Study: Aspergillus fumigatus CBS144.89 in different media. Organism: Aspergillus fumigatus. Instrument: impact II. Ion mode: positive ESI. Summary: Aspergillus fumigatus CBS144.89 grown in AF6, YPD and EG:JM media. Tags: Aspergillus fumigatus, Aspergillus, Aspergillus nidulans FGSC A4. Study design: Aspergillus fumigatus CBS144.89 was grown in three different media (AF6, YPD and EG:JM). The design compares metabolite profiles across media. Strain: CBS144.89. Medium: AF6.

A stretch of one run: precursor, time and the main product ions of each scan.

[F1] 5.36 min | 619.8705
m/z	133.0804	155.0652	175.0918	177.1074	178.1104	195.1181	199.0921	201.1074	206.1103	219.1187	221.1346	228.1243	239.1453	243.1196	245.1343	250.1378	265.1618	269.1364	272.1521	283.1729	284.1762	287.1467	294.1652	309.1885	327.1996	328.2031	331.1739	332.1776	371.2266	375.2007	415.2537	419.2274	459.2803	463.2539	503.3066	507.2810
norm. int.	766	140	179	999	109	334	215	98	79	175	314	115	614	425	84	119	164	80	104	599	77	411	90	90	504	91	399	91	391	315	377	249	268	145	126	84

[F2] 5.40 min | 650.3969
m/z	133.0804	155.0653	175.0919	177.1075	195.1186	199.0923	201.1078	219.1189	221.1347	228.1246	239.1458	243.1195	250.1380	263.1466	265.1619	272.1518	283.1731	284.1766	287.1468	294.1649	309.1894	316.1790	327.2000	328.2036	331.1736	360.2059	371.2267	375.2006	415.2539	419.2275	459.2807	463.2549	503.3073	507.2812	633.3714	633.8735
norm. int.	722	112	171	999	333	200	84	165	373	110	577	344	134	93	192	132	659	96	430	135	114	102	567	86	403	88	398	320	363	233	274	178	152	110	252	158

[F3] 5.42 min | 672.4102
m/z	133.0804	155.0653	175.0917	177.1075	178.1109	195.1185	199.0923	219.1190	221.1347	228.1245	239.1455	243.1194	250.1383	263.1467	265.1624	272.1519	283.1731	287.1468	294.1651	309.1891	316.1785	327.2000	328.2035	331.1738	338.1920	360.2057	371.2269	375.2007	415.2542	419.2275	459.2809	463.2547	503.3073	507.2813	655.3851	655.8865
norm. int.	752	98	176	999	92	286	206	169	392	130	511	337	177	91	205	168	611	416	164	109	122	523	89	402	110	86	403	382	332	242	249	180	141	111	268	169

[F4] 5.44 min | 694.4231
m/z	133.0804	155.0650	175.0917	177.1075	178.1107	195.1184	199.0923	219.1188	221.1348	228.1242	239.1457	243.1195	250.1381	265.1622	272.1522	283.1728	287.1468	294.1653	309.1894	313.1628	316.1788	327.2000	331.1739	338.1926	360.2052	371.2268	375.2004	415.2537	419.2278	459.2807	463.2545	503.3078	507.2810	677.3976	677.8997	685.9111
norm. int.	725	88	150	999	90	235	174	149	390	120	455	258	179	179	160	531	333	143	123	81	149	437	340	112	79	333	290	273	222	203	158	120	106	243	155	82

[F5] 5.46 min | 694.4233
m/z	133.0803	155.0653	175.0918	177.1075	195.1185	199.0923	219.1188	221.1344	228.1242	239.1456	243.1193	250.1380	263.1459	265.1620	272.1521	283.1729	287.1464	294.1650	309.1889	316.1788	327.1998	328.2026	331.1738	338.1922	371.2265	375.2006	415.2534	419.2275	459.2804	463.2543	476.3072	503.3075	507.2815	547.3340	677.3969	677.8995
norm. int.	705	80	155	999	227	142	145	398	105	436	268	145	99	200	132	546	382	140	125	115	491	79	329	84	393	319	323	244	257	161	87	167	105	87	201	125

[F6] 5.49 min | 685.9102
m/z	133.0802	134.0836	155.0655	175.0916	177.1073	178.1103	195.1182	199.0914	219.1196	221.1345	225.1082	228.1243	239.1450	243.1196	245.1352	250.1376	265.1628	283.1733	287.1467	288.1481	309.1884	313.1632	327.2003	331.1732	371.2271	375.2003	415.2538	416.2592	419.2276	459.2800	463.2538	503.3073	504.3102	507.2814	520.3347	547.3353
norm. int.	805	77	84	188	999	140	316	208	147	325	84	99	491	216	78	96	131	517	375	77	135	83	529	316	435	304	365	73	196	242	195	150	74	128	78	125

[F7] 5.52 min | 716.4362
m/z	133.0804	155.0653	175.0918	177.1075	178.1109	195.1180	199.0922	219.1189	221.1348	228.1241	239.1459	243.1194	250.1381	265.1620	272.1518	283.1731	287.1468	309.1891	316.1777	327.2002	331.1740	353.2160	371.2271	372.2308	375.2008	415.2536	419.2274	459.2806	463.2543	476.3081	503.3069	507.2810	520.3347	547.3335	551.3081	699.4095
norm. int.	768	90	177	999	79	224	158	148	411	81	406	272	92	246	81	524	281	147	81	519	270	92	401	79	280	293	227	275	210	101	185	148	90	115	79	115

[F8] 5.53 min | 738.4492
m/z	133.0805	175.0917	177.1075	195.1184	199.0922	201.1077	219.1186	221.1347	239.1455	243.1200	250.1378	265.1621	272.1519	283.1730	287.1467	294.1649	309.1888	316.1793	327.1998	328.2027	331.1739	344.2269	353.2157	371.2270	375.2005	388.2530	415.2540	419.2276	432.2809	459.2810	463.2548	503.3082	507.2813	547.3345	721.4250	721.9264
norm. int.	719	204	999	187	115	98	145	391	390	234	108	220	115	469	303	109	153	86	529	94	284	104	102	418	269	90	346	252	92	263	181	143	153	87	111	97

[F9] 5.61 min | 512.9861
m/z	133.0800	175.0910	177.1072	195.1185	199.0927	199.1202	201.1077	215.9731	219.1188	221.1342	239.1455	243.1191	263.1453	265.1632	283.1726	284.1759	287.1459	298.1681	299.1732	309.1891	327.1998	331.1741	344.2262	351.1988	371.2267	375.2005	415.2530	419.2259	459.2807	460.2823	463.2533	495.9616	496.2948	501.9707	502.3021	503.3069
norm. int.	925	223	999	520	181	212	171	317	210	677	551	154	142	230	618	138	321	168	136	190	474	464	134	158	572	240	619	192	605	216	154	424	196	167	139	349

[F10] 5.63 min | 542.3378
m/z	133.0803	177.1071	195.1184	199.1201	201.1075	219.1185	221.1343	239.1456	243.1202	250.1386	254.1401	263.1474	265.1618	283.1729	284.1771	287.1465	309.1889	327.1999	331.1734	357.8751	371.2271	375.2008	415.2541	419.2284	459.2807	460.2855	476.3083	503.3071	504.3099	520.3328	525.3121	525.6460	525.9795	530.9869	531.3199	531.6550
norm. int.	582	999	189	93	92	104	434	321	166	91	107	102	155	458	96	172	145	450	155	128	350	136	326	109	414	100	109	280	103	126	427	288	173	215	239	104

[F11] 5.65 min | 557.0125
m/z	133.0805	175.0918	177.1072	195.1185	199.1206	219.1193	221.1339	239.1454	243.1191	250.1378	263.1451	265.1610	276.1542	283.1729	287.1478	298.1674	309.1878	327.1996	331.1734	371.2257	372.2302	375.2004	415.2536	416.2567	419.2289	459.2814	463.2507	503.3069	539.9874	540.3206	540.6547	540.9913	545.6614	545.9969	546.3283	547.3312
norm. int.	839	187	999	229	153	117	565	386	210	123	117	292	121	501	200	190	152	548	216	641	136	178	469	140	189	618	148	408	423	436	211	120	438	367	217	195

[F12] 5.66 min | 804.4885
m/z	133.0807	175.0915	177.1076	188.0991	194.1115	195.1188	221.1342	232.1264	239.1459	243.1187	265.1632	283.1746	287.1471	294.1651	300.2003	305.1570	309.1894	327.1998	329.1593	331.1724	344.2267	351.2021	357.1920	371.2266	375.2016	388.2514	415.2545	419.2265	459.2819	463.2546	503.3064	520.3338	547.3318	551.3093	595.3389	787.9673
norm. int.	823	397	999	224	192	256	579	200	923	346	273	877	735	245	176	218	208	963	198	671	169	240	169	599	342	337	469	372	673	473	265	196	300	344	177	181

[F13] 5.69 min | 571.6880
m/z	133.0810	177.1073	178.1108	195.1165	199.0922	219.1187	221.1340	239.1454	243.1190	243.1473	265.1622	276.1549	283.1735	287.1466	309.1891	327.1990	331.1735	358.2119	371.2257	375.2011	387.2234	415.2531	459.2805	460.2859	463.2509	470.9008	503.3076	547.3330	554.6616	554.9964	555.3307	560.3362	560.6689	561.0057	564.3604	567.3312
norm. int.	522	999	96	176	135	103	657	364	229	135	276	194	351	108	178	362	175	88	380	101	92	371	326	99	97	97	283	100	304	267	133	209	248	96	144	100

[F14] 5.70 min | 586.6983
m/z	133.0802	155.0657	175.0911	177.1074	195.1184	219.1182	221.1343	239.1457	243.1194	263.1457	265.1612	272.1508	283.1721	287.1442	327.2009	331.1730	371.2274	372.2285	375.2015	415.2538	459.2818	463.2531	470.9051	503.3081	520.3347	534.8589	547.3329	564.3591	567.3300	567.8328	569.3366	569.6739	570.0084	575.0156	575.3463	575.8428
norm. int.	848	109	116	999	186	143	357	398	149	112	364	135	566	158	544	172	315	126	133	246	212	125	135	240	164	106	155	166	297	183	170	146	117	192	181	138

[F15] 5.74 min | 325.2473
m/z	124.1053	137.0908	139.0058	141.0603	143.0787	154.1174	155.1208	167.0659	171.1438	180.8605	180.9398	181.9382	182.9176	182.9384	190.9280	196.0848	196.9338	198.9502	199.9503	200.9470	201.0424	207.0750	207.1352	212.9664	214.9448	215.9461	216.9606	217.9624	218.9570	231.0569	232.9545	243.8015	250.9651	279.0906	280.0962	323.2359
norm. int.	29	46	24	42	25	999	39	30	155	31	414	52	26	36	49	29	282	651	79	74	24	34	27	35	145	37	204	56	26	37	66	25	28	90	32	30

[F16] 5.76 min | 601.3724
m/z	133.0806	155.0945	177.1071	194.1126	199.0918	221.1339	239.1459	243.1464	265.1617	283.1725	294.1652	309.1893	327.1992	353.2156	371.2256	375.2017	388.2516	415.2538	419.2261	459.2791	516.8590	530.8688	531.8703	532.8658	534.8663	548.8800	549.8813	550.8768	562.8970	563.8934	564.8907	566.8926	582.1259	589.3437	589.8494	590.0174
norm. int.	366	286	999	423	228	547	529	269	401	344	251	252	655	250	319	222	326	272	252	226	283	702	408	505	261	959	585	341	860	325	375	434	316	552	252	241

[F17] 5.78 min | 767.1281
m/z	133.0810	175.0913	177.1068	194.1116	195.1175	199.0923	219.1195	221.1338	239.1449	243.1191	265.1602	283.1722	287.1453	309.1913	327.1997	331.1730	344.2281	353.2152	371.2265	375.1995	415.2541	419.2260	459.2805	460.2822	463.2523	507.2824	520.3335	543.3032	595.3336	688.8663	694.7800	696.8435	696.8889	714.8618	728.8832	755.7781
norm. int.	580	330	999	258	568	173	194	511	545	276	398	616	380	355	766	460	207	248	478	467	449	407	360	230	312	206	174	237	185	159	191	159	215	246	210	197

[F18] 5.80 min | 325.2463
m/z	137.0900	147.0811	151.0646	154.1176	155.9805	157.0952	158.1480	165.0861	167.9126	171.0593	171.1435	172.1273	175.8705	176.0376	180.8633	180.9393	188.1070	188.9680	190.9979	196.1635	196.9335	198.9518	199.9513	201.0431	208.9400	208.9706	216.0847	216.9619	223.0562	228.0882	231.0611	260.8970	274.9155	279.0935	280.0952	305.2197
norm. int.	112	62	64	999	69	102	67	110	64	79	261	133	100	66	80	495	74	101	72	79	164	291	167	97	80	88	68	107	96	67	64	74	101	167	68	77

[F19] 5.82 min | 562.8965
m/z	133.0815	177.1077	194.1105	256.2585	279.0896	338.1906	400.8865	436.9950	438.7425	465.1322	466.1121	473.8631	478.9751	484.9185	485.9193	498.9335	515.1729	527.1414	529.0806	530.8732	531.8690	532.8690	533.1350	534.8677	545.3167	545.8184	545.8998	547.3347	548.8824	549.8806	550.2156	550.8781	559.2832	559.8320	561.1627	562.8938
norm. int.	288	895	319	201	237	237	218	244	210	426	423	225	237	999	329	307	254	203	230	777	411	276	210	394	508	496	232	385	641	215	254	365	266	249	232	264

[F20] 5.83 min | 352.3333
m/z	113.0725	121.0966	124.9277	155.1012	159.9766	161.0434	168.1338	171.1482	174.0142	176.9247	182.1496	197.0438	200.8646	201.9910	206.9677	210.0733	212.9671	215.1029	225.0396	227.1963	228.2018	232.0519	236.9064	249.2551	262.0242	269.1144	273.9311	288.9273	289.9296	290.9095	295.1897	304.9242	307.0786	318.9405	323.9347	336.1881
norm. int.	189	160	144	228	142	136	999	160	150	166	181	136	130	179	166	204	175	140	140	364	243	142	144	238	226	142	138	679	224	185	140	177	138	493	154	179

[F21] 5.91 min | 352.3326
m/z	113.0724	116.0481	123.0763	123.1095	139.1052	147.1109	154.1180	155.1012	161.9833	165.0865	173.9836	179.1208	180.9515	181.9982	182.1506	185.8880	194.1141	196.9448	207.0308	210.0754	212.1419	217.0638	219.9693	225.0370	230.9666	240.1201	245.0618	249.0555	261.0279	262.0252	288.9301	293.0455	302.9453	304.9233	305.9297	318.9422
norm. int.	530	429	459	333	389	338	741	596	343	429	348	444	620	454	913	500	479	439	429	605	464	580	333	333	353	641	358	414	464	510	611	373	585	802	757	999

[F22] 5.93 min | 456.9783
m/z	200.1580	210.1454	218.1577	238.0766	283.1992	297.2158	310.1554	312.1721	325.2492	327.9023	328.1678	329.1978	336.0738	338.1872	343.1993	345.1940	353.0566	356.2019	358.2552	369.1944	371.2076	373.0530	377.0035	387.2065	388.2113	392.9205	415.1995	416.1994	417.2065	421.1088	425.9454	433.2088	437.1347	440.0699	441.3050	455.1399
norm. int.	428	311	291	291	822	408	768	418	317	328	384	354	291	301	314	705	321	304	354	591	418	434	341	598	328	408	999	341	384	809	314	484	294	378	404	294

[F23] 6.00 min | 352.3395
m/z	127.0881	153.0865	155.0289	156.0317	169.0121	171.1508	180.0962	187.0719	201.0599	205.9044	208.9464	217.0748	219.9693	226.9089	227.1962	229.0765	237.0743	242.0857	244.0577	258.9206	262.0276	264.0227	274.9137	277.0775	288.9301	289.9312	290.9268	291.9088	302.9449	304.9268	306.9409	318.9409	319.9408	320.9347	322.9319	332.9568
norm. int.	207	177	292	238	123	145	103	121	214	99	116	133	115	155	273	99	140	110	116	159	147	141	138	100	999	542	295	147	655	290	173	984	277	243	103	345

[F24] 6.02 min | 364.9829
m/z	176.1380	188.0116	191.8331	194.1109	210.0512	217.0160	231.0310	238.1068	244.0054	244.1538	256.2608	258.9182	259.0267	260.0327	270.0194	272.9337	274.0503	274.0702	274.9147	275.0575	288.9294	302.0451	302.9450	303.9459	304.9240	304.9445	318.9413	319.0476	319.9402	332.9573	333.9572	334.9535	336.9526	343.1666	350.9680	362.1940
norm. int.	71	32	31	64	33	38	29	38	31	46	40	44	52	35	36	153	87	35	57	29	150	30	999	140	250	57	636	33	95	606	187	74	34	48	35	30

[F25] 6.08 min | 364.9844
m/z	144.0773	157.0968	166.9391	176.1374	177.0975	194.1106	195.1118	199.1377	213.0412	215.1244	225.0412	227.8802	244.1523	248.9002	249.0163	256.1186	258.9179	260.0330	264.0683	272.9338	274.0514	274.9156	275.0551	286.9492	287.0222	288.9292	302.0456	302.9471	303.9476	304.9243	305.9214	306.2022	318.9412	319.9410	332.9570	333.9592
norm. int.	75	81	76	113	61	70	64	73	82	76	69	67	79	87	67	65	103	92	82	102	220	79	121	67	117	151	207	545	204	319	69	98	514	69	999	78

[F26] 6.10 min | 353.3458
m/z	124.1070	125.0907	127.0884	133.0801	142.1173	152.1012	153.0863	169.0125	170.1126	182.9956	183.1550	192.9328	200.1573	201.0687	201.9885	207.0296	208.8771	213.2005	219.9740	221.9677	224.1976	227.0549	227.1964	261.0158	262.0688	263.0745	279.1047	288.9288	289.9278	290.9200	302.9461	304.9254	305.1180	305.9261	318.9403	319.9396
norm. int.	154	154	139	175	193	560	254	147	999	146	128	116	241	136	141	116	124	152	228	121	121	116	269	146	162	115	133	522	241	220	244	172	121	131	411	254

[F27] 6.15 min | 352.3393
m/z	111.1099	122.0979	125.0536	137.0889	151.1037	155.1031	169.0125	171.0604	171.1514	182.9032	197.1680	199.9740	210.0757	222.1429	222.1778	226.9283	227.1969	239.0302	242.8458	242.9767	258.9201	261.0168	261.0789	262.0287	268.0631	281.2604	288.9298	289.1719	292.0566	295.9621	304.9258	305.9269	314.2439	318.9419	320.9349	336.1932
norm. int.	385	425	655	408	379	626	655	379	391	379	574	373	666	408	385	505	999	408	626	402	517	442	425	413	385	568	833	413	453	396	603	517	408	511	396	448

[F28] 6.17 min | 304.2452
m/z	151.1066	158.1136	171.0228	172.1294	172.8579	173.9553	176.9246	182.0357	193.9631	194.9373	202.8690	204.9333	205.1908	214.9487	217.9530	230.0927	233.1866	238.1788	249.1439	249.1814	251.1965	255.0829	259.2377	262.0243	262.8531	264.0255	265.2514	267.8988	271.1705	272.8755	273.1450	273.1805	285.1853	286.2365	291.1931	302.2279
norm. int.	159	148	225	152	151	154	543	174	186	475	161	582	209	198	999	146	165	148	268	328	208	212	149	255	211	230	279	154	214	149	185	211	154	251	203	225

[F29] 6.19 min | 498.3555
m/z	140.1023	154.1175	155.1026	155.1190	157.1294	171.1443	172.1273	172.1485	184.0137	205.9462	219.8706	226.0652	235.0558	250.1081	254.0889	255.0847	277.0131	295.2337	302.0573	307.2364	308.2385	309.2151	310.1555	310.2182	311.1614	311.2311	323.2321	325.2477	326.2486	327.2254	341.2427	395.9226	456.8876	470.9065	471.9017	484.9184
norm. int.	30	616	40	66	114	999	36	125	30	43	30	40	36	47	32	35	32	33	32	77	91	134	40	31	54	132	89	129	49	75	67	46	62	71	33	44

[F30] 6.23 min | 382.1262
m/z	165.0857	172.1283	187.0914	190.0811	190.1544	191.1576	194.1498	195.1201	201.1601	210.1066	212.1613	215.1238	222.1420	274.9145	289.0516	290.1048	303.1085	304.9246	307.0587	308.1988	318.9398	327.1795	328.1821	332.9579	336.1965	341.0458	341.2447	346.9732	347.1141	363.3129	364.1167	365.1224	367.2660	378.1823	380.2036	382.1274
norm. int.	98	196	145	302	511	90	113	176	87	116	636	259	106	88	209	106	92	91	100	268	280	293	192	324	196	88	102	98	115	113	999	128	90	102	135	94

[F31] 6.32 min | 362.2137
m/z	135.0741	155.1016	158.1129	170.1121	172.1277	187.0926	188.0931	188.1211	194.1124	199.1665	209.1156	212.1597	215.1237	216.1263	217.1202	227.0551	235.9637	239.1416	239.9638	267.0763	283.2599	300.8737	307.1866	310.1075	321.0699	325.1601	325.2890	326.2928	327.1790	328.1824	332.9560	341.2509	343.0119	358.9796	359.9847	360.1031
norm. int.	103	170	78	120	202	466	59	59	80	115	69	96	993	172	63	79	76	74	81	62	59	60	60	67	70	71	274	66	999	318	221	67	86	162	66	71

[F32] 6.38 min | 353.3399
m/z	125.1257	127.0883	143.1193	157.1366	167.1741	171.1519	172.1288	185.1673	199.1823	203.1784	212.1606	213.1994	225.0415	227.1968	227.2161	241.2306	245.2254	249.2552	255.2456	259.2419	261.0172	269.2659	281.2646	283.2804	296.2525	301.2911	302.0554	309.2943	311.3110	312.3120	318.9403	325.0994	329.3222	330.3248	350.2295	351.2321
norm. int.	151	379	139	97	96	270	107	189	213	107	237	187	133	124	245	261	127	113	270	231	121	113	172	114	96	115	182	218	999	377	275	109	973	205	138	129

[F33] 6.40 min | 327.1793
m/z	118.0802	154.1171	161.0909	166.1181	170.1127	171.1456	172.1288	174.9884	183.0966	192.1353	195.1331	196.1653	212.1599	255.1725	262.2136	267.2681	272.2000	273.1827	275.1966	277.2137	279.0903	285.2773	286.2799	289.1788	289.1970	290.2079	291.1937	292.1938	292.2240	293.2087	294.2409	307.1894	310.2375	325.2508	325.2899	327.1766
norm. int.	308	317	206	230	289	289	419	222	279	210	206	384	300	457	283	235	243	850	378	846	287	999	354	271	262	731	751	213	403	686	703	202	365	408	680	340

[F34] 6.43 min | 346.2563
m/z	124.1047	131.0801	131.9277	132.8964	132.9343	147.0752	148.9304	153.9514	155.1016	158.9258	166.9410	171.9460	172.1281	172.8568	174.1436	176.9285	178.9347	184.8574	185.1327	189.9569	190.8685	193.1173	194.1094	194.9359	195.9353	204.9320	205.9318	212.8798	217.9521	231.0556	240.2268	248.9830	263.0671	277.2180	278.2157	293.2104
norm. int.	120	100	100	95	125	145	498	128	361	189	219	353	161	290	110	175	111	153	94	349	186	139	95	999	87	808	90	108	560	95	212	96	90	113	92	97

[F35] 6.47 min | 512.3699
m/z	153.1337	154.1172	155.1019	155.1209	170.1122	171.1442	172.1471	215.9739	305.2204	306.2076	307.2355	308.2208	323.2318	324.2170	324.2346	325.2467	326.2496	341.2425	342.2451	387.1639	457.2421	484.9180
norm. int.	25	443	22	48	42	999	81	34	50	21	29	50	170	27	47	204	39	90	39	73	27	56

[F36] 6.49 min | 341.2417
m/z	119.0809	130.9185	131.0798	132.9345	133.0967	135.1117	142.1180	152.1035	154.1174	155.1019	156.0986	163.1070	166.9415	170.1128	172.1276	172.8585	173.1289	175.9287	176.9252	177.9275	177.9452	179.1024	194.9359	195.9388	204.9318	206.9117	216.9374	217.9523	240.2280	243.1682	248.8292	265.0145	284.2948	289.1807	303.2293	339.1359
norm. int.	121	112	87	144	82	122	83	133	100	254	79	113	104	165	122	74	96	72	480	91	117	117	999	101	945	80	70	440	131	86	76	103	118	83	72	82

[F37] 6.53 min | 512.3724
m/z	154.1172	155.0995	155.1201	157.1283	171.1446	172.1493	192.9565	194.1114	198.0297	202.9535	212.0454	215.9727	224.1232	226.0604	261.0197	264.0248	277.2128	305.2219	306.2032	307.2339	308.2188	309.1483	323.2304	324.2163	324.2339	325.2479	341.2430	342.2442	387.1652	388.1672	390.1316	405.1729	423.1841	457.2479	475.2509	484.9235
norm. int.	493	49	58	55	999	54	105	36	34	82	46	73	50	44	40	36	35	39	76	50	102	42	234	77	86	242	105	34	273	132	33	56	48	91	58	44

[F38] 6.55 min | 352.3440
m/z	122.0203	147.0755	154.1178	159.0758	170.0778	171.1449	182.1486	183.0791	184.8578	187.1353	188.8754	189.9575	207.0268	207.9244	210.0756	210.8880	216.0231	217.9615	219.9722	225.0393	225.9351	226.0473	226.9314	227.1968	231.1730	251.9039	255.0466	277.8570	280.1305	288.9262	291.1925	292.0317	304.9244	318.9448	348.2878	350.2293
norm. int.	110	212	999	143	129	319	247	135	107	103	135	302	114	151	137	148	107	109	125	261	162	128	112	180	139	126	123	104	120	163	120	128	132	149	182	173

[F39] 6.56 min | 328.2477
m/z	121.0083	121.0585	121.0960	127.0710	133.0971	139.0692	139.1058	141.0840	154.9961	157.0960	159.1121	163.1057	166.9991	169.8667	173.1286	175.1063	177.1228	179.1022	180.8629	183.1093	184.8587	185.8589	189.8585	193.1149	195.0616	204.0022	206.9352	212.1603	212.8552	244.8814	245.8802	254.8647	262.0143	275.1950	292.2247	293.2079
norm. int.	550	400	336	317	283	385	445	283	347	694	324	999	271	358	343	268	358	290	354	317	332	305	396	328	302	271	347	498	328	298	290	298	313	434	456	890

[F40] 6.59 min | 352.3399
m/z	133.9606	135.0754	149.0186	154.1175	155.1019	155.1223	159.1111	163.1443	171.1445	172.8584	172.9541	173.0920	175.9800	200.9820	201.9865	202.8658	202.9892	206.1104	208.9603	216.0218	217.9578	224.1964	225.1999	226.9324	227.1989	227.9326	228.2029	234.0343	237.0294	239.0363	242.9765	278.0483	280.0103	280.2584	302.9411	337.2931
norm. int.	167	149	163	999	215	140	136	142	524	177	163	188	155	180	190	161	147	138	142	188	178	252	161	233	376	159	136	233	138	153	217	151	147	254	171	147
